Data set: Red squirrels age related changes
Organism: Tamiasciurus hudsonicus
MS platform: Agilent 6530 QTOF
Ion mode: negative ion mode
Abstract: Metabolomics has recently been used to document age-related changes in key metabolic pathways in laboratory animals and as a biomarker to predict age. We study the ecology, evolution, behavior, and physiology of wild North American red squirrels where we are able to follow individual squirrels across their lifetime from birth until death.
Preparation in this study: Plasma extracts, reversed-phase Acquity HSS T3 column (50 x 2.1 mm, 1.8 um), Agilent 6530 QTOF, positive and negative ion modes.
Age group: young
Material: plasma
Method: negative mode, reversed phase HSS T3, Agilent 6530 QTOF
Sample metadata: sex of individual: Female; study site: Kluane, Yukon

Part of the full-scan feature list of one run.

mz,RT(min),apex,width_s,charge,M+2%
423.167,19.03,1.9e3,5,-,-
475.285,19.03,4.4e3,5,1,11
266.104,19.03,2.2e3,6,-,-
421.109,19.05,1.4e3,5,-,-
639.374,19.05,1.3e3,5,1,-
519.260,19.08,4.2e3,6,1,9
609.332,19.08,1.9e3,5,-,-
515.232,19.08,3.6e3,5,1,-
627.284,19.08,1.6e3,5,1,21
146.936,19.08,1.3e3,3,-,-
247.083,19.09,1.6e3,48,-,-
982.991,19.09,1.3e3,240,-,-
134.864,19.10,1.5e3,10,-,-
333.206,19.11,2.3e3,5,1,-
371.208,19.12,2.6e3,5,1,-
331.248,19.12,1.7e3,6,1,-
535.256,19.13,3.2e3,5,1,-
134.892,19.13,2.2e3,16,-,-
242.948,19.15,1.6e3,5,-,-
556.324,19.15,1.2e3,6,1,-
221.843,19.16,1.2e3,44,-,-
387.286,19.22,4.3e3,5,1,-
333.206,19.22,2.4e3,8,1,-
134.864,19.22,1.3e3,5,-,-
377.258,19.23,1.3e3,6,-,-
343.250,19.23,1.3e3,5,-,-
519.260,19.23,4.7e3,7,1,12
329.233,19.27,5.3e3,6,1,9
146.936,19.27,1.2e3,22,-,-
435.203,19.28,5.0e3,5,1,-
239.068,19.28,3.0e3,5,1,-
371.207,19.29,6.7e3,5,1,-
271.835,19.30,1.6e3,18,-,-
173.926,19.32,1.4e3,74,-,-
381.227,19.33,1.2e3,6,-,-
315.197,19.33,4.6e3,4,1,-
313.237,19.33,1.4e3,25,1,-
335.222,19.35,1.5e3,8,-,-
145.928,19.35,1.4e3,79,-,-
331.245,19.35,1.2e3,5,-,-
257.176,19.36,4.4e3,5,1,-
134.864,19.38,1.7e3,14,-,-
399.203,19.41,3.8e3,9,-,-
484.287,19.41,1.2e3,6,-,-
393.191,19.42,5.6e3,5,1,-
399.202,19.42,3.8e3,8,-,-
573.194,19.42,2.1e3,5,1,-
505.205,19.43,7.9e3,5,1,-
473.195,19.43,5.7e3,5,1,40
537.148,19.43,1.4e3,6,1,-
495.177,19.43,3.2e3,5,1,43
875.444,19.43,2.3e3,4,1,20
383.184,19.46,2.9e3,5,1,-
385.257,19.47,1.2e3,5,-,-
401.196,19.48,2.0e3,5,-,-
369.184,19.50,1.6e3,4,-,-
523.326,19.50,1.4e3,5,1,-
136.893,19.53,1.3e3,35,-,-
134.892,19.53,2.5e3,15,-,-
219.848,19.55,1.8e3,51,-,-
271.834,19.56,1.6e3,24,-,-
246.074,19.57,1.5e3,11,-,-
551.253,19.57,1.2e3,11,-,-
556.326,19.58,7.2e3,5,1,8
546.297,19.58,1.7e3,5,1,-
403.211,19.58,1.4e3,5,1,-
521.276,19.61,4.0e3,5,1,-
533.239,19.61,1.6e3,5,1,-
297.207,19.61,1.4e3,5,-,-
215.165,19.62,4.8e3,5,1,-
301.202,19.63,2.6e3,5,-,-
580.325,19.64,1.5e3,6,1,-
347.208,19.67,3.6e3,6,1,-
528.344,19.67,1.4e3,5,-,-
418.262,19.68,1.5e3,5,-,-
995.658,19.68,1.9e3,2,1,48
412.206,19.68,1.4e3,5,-,-
401.197,19.69,1.8e3,6,1,-
146.935,19.69,1.2e3,11,-,-
401.194,19.70,1.3e3,6,1,-
317.212,19.74,4.5e3,5,1,-
604.326,19.74,2.1e3,7,1,-
385.204,19.74,1.6e3,5,1,-
136.892,19.74,1.4e3,6,-,-
365.231,19.77,2.2e3,6,1,-
384.220,19.77,1.3e3,5,-,-
219.847,19.78,1.3e3,19,-,-
513.298,19.78,1.3e3,4,-,-
523.327,19.78,4.2e3,5,1,-
311.213,19.78,1.7e3,4,-,-
315.198,19.78,1.2e3,4,-,-
175.020,19.80,1.6e3,18,-,-
479.195,19.81,1.6e3,4,-,-
221.844,19.82,1.2e3,11,-,-
271.836,19.83,1.5e3,10,-,-
129.938,19.83,1.4e3,5,-,-
395.207,19.84,1.3e3,7,-,-
233.154,19.85,5.7e3,5,1,-
239.165,19.86,5.9e3,5,1,7
417.322,19.86,2.8e3,4,1,-
351.088,19.86,2.6e3,5,1,-
313.238,19.86,1.7e3,11,1,-
443.191,19.86,1.3e3,11,-,-
265.853,19.86,1.2e3,21,-,-
237.150,19.87,1.9e3,5,-,-
604.328,19.88,2.5e3,5,1,18
247.082,19.88,1.4e3,26,-,-
187.874,19.89,1.3e3,35,-,-
639.375,19.90,1.2e3,5,-,-
174.955,19.91,7.5e3,193,-,-
178.975,19.91,1.3e3,13,-,-
246.074,19.92,1.5e3,35,-,-
134.864,19.94,1.6e3,13,-,-
267.196,19.95,2.6e3,5,1,-
343.981,19.95,1.7e3,4,-,-
345.977,19.95,1.2e3,5,-,-
283.065,19.96,1.5e3,4,-,-
621.363,19.96,1.3e3,6,1,-
302.040,19.97,1.6e3,4,-,-
183.139,19.98,3.0e3,5,1,-
418.263,19.98,1.9e3,5,-,-
345.172,19.98,1.7e3,3,-,-
229.179,19.98,1.4e3,4,-,-
251.128,19.98,1.4e3,6,-,-
580.325,19.98,1.8e3,5,1,-
663.484,20.00,2.9e3,4,1,-
529.347,20.01,1.2e3,4,-,-
330.207,20.02,2.3e3,4,-,-
827.552,20.02,2.3e3,4,1,28
611.287,20.02,2.2e3,7,1,-
242.945,20.02,2.1e3,33,-,-
810.552,20.02,1.9e3,4,1,-
604.204,20.03,5.0e3,5,1,65
651.484,20.03,3.6e3,4,1,-
542.334,20.03,2.5e3,6,1,15
640.179,20.03,2.5e3,6,1,99
624.260,20.03,2.1e3,6,1,-
415.196,20.03,1.7e3,4,-,-
614.234,20.03,1.4e3,6,1,49
239.127,20.03,1.2e3,4,-,-
611.294,20.03,2.1e3,3,-,-
315.253,20.03,1.7e3,7,-,-
300.067,20.03,1.2e3,6,-,-
495.260,20.07,5.6e3,5,1,10
237.147,20.10,1.5e3,4,-,-
237.150,20.12,1.6e3,5,-,-
265.853,20.12,1.2e3,7,-,-
279.869,20.16,1.8e3,5,-,-
187.874,20.16,1.4e3,27,-,-
209.834,20.17,1.4e3,34,-,-
203.885,20.18,1.2e3,66,-,-
217.866,20.18,1.6e3,35,-,-
235.858,20.18,1.4e3,43,-,-
628.248,20.18,1.3e3,8,1,-
281.864,20.18,1.3e3,41,-,-
215.869,20.19,2.2e3,25,-,-
271.835,20.19,2.0e3,64,-,-
634.266,20.19,1.8e3,11,-,-
558.247,20.19,1.4e3,10,1,-
146.934,20.19,1.2e3,59,-,-
255.823,20.21,2.5e3,38,-,-
233.861,20.21,1.9e3,61,-,-
269.839,20.21,1.8e3,50,-,-
556.249,20.22,2.9e3,12,1,-
345.134,20.23,1.7e3,6,-,-
391.285,20.23,1.5e3,4,-,-
221.843,20.23,1.2e3,35,-,-
257.819,20.23,2.1e3,53,-,-
309.206,20.23,1.9e3,5,1,-
279.867,20.23,1.6e3,27,-,-
219.848,20.23,1.4e3,21,-,-
335.221,20.23,1.4e3,5,-,-
178.976,20.24,1.4e3,44,-,-
313.236,20.24,1.2e3,8,-,-
239.166,20.25,1.2e3,4,-,-
247.082,20.26,1.4e3,30,-,-
265.853,20.27,1.4e3,18,-,-
471.259,20.28,1.5e3,5,1,-
332.243,20.29,1.4e3,4,-,-
288.620,20.31,3.3e3,70,-,-
223.133,20.31,2.0e3,5,-,-
379.246,20.31,1.8e3,5,-,-
243.196,20.31,1.4e3,5,-,-
215.165,20.34,2.2e3,9,-,-
611.380,20.35,7.4e3,6,1,12
401.232,20.35,1.6e3,4,-,-
383.187,20.36,4.6e3,4,1,-
419.165,20.36,1.8e3,4,1,-
454.295,20.37,1.9e3,6,1,-
283.190,20.37,1.7e3,5,-,-
497.277,20.37,1.5e3,9,-,-
490.272,20.37,1.2e3,6,-,-
397.222,20.38,2.7e3,4,1,-
413.219,20.39,5.2e3,8,1,-
313.238,20.39,4.5e3,10,1,-
485.150,20.41,1.2e3,4,-,-
453.211,20.42,6.3e3,5,1,8
443.183,20.42,2.7e3,5,1,41
119.908,20.42,2.6e3,109,-,-
421.202,20.42,2.1e3,4,1,39
